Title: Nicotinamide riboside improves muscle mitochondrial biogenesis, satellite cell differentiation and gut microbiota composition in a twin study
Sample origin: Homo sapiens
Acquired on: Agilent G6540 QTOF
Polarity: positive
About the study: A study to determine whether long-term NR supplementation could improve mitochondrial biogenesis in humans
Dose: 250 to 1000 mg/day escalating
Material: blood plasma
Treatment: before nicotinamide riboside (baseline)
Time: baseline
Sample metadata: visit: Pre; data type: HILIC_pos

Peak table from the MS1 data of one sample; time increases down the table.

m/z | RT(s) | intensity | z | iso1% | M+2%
193.143 | 630 | 1.3e3 | - | - | -
243.135 | 630 | 5.6e2 | - | - | -
325.201 | 630 | 4.4e2 | - | - | -
267.179 | 630 | 3.9e2 | - | - | -
288.226 | 630 | 3.8e2 | - | - | -
239.080 | 631 | 5.7e2 | - | - | -
394.349 | 631 | 5.6e2 | - | - | -
393.291 | 631 | 5.7e2 | - | - | -
109.076 | 632 | 1.7e3 | - | - | -
281.196 | 632 | 8.5e2 | - | - | -
310.228 | 632 | 4.4e2 | - | - | -
223.154 | 633 | 1.5e3 | - | - | -
298.222 | 633 | 5.2e2 | - | - | -
223.117 | 633 | 4.4e2 | - | - | -
235.000 | 633 | 3.7e2 | - | - | -
152.098 | 634 | 4.2e2 | - | - | -
238.168 | 634 | 3.9e2 | - | - | -
239.149 | 634 | 1.3e3 | - | - | -
178.107 | 634 | 5.6e2 | - | - | -
316.322 | 634 | 4.7e2 | - | - | -
437.346 | 635 | 1.1e3 | - | - | -
142.097 | 635 | 7.2e2 | - | - | -
218.983 | 635 | 4.1e2 | - | - | -
153.139 | 635 | 3.8e2 | - | - | -
322.286 | 636 | 4.8e2 | - | - | -
203.063 | 636 | 4.8e2 | - | - | -
114.066 | 636 | 4.5e2 | - | - | -
225.132 | 636 | 5.7e2 | - | - | -
59.049 | 636 | 4.1e2 | - | - | -
300.201 | 636 | 3.9e2 | - | - | -
384.402 | 637 | 8.8e2 | - | - | -
193.108 | 637 | 7.7e2 | - | - | -
90.935 | 637 | 6.0e2 | - | - | -
227.174 | 637 | 5.3e2 | - | - | -
422.326 | 637 | 4.9e2 | - | - | -
149.023 | 637 | 1.5e3 | - | - | -
152.118 | 637 | 1.2e3 | - | - | -
358.367 | 637 | 5.7e2 | - | - | -
295.212 | 638 | 1.3e3 | - | - | -
179.128 | 638 | 6.9e2 | - | - | -
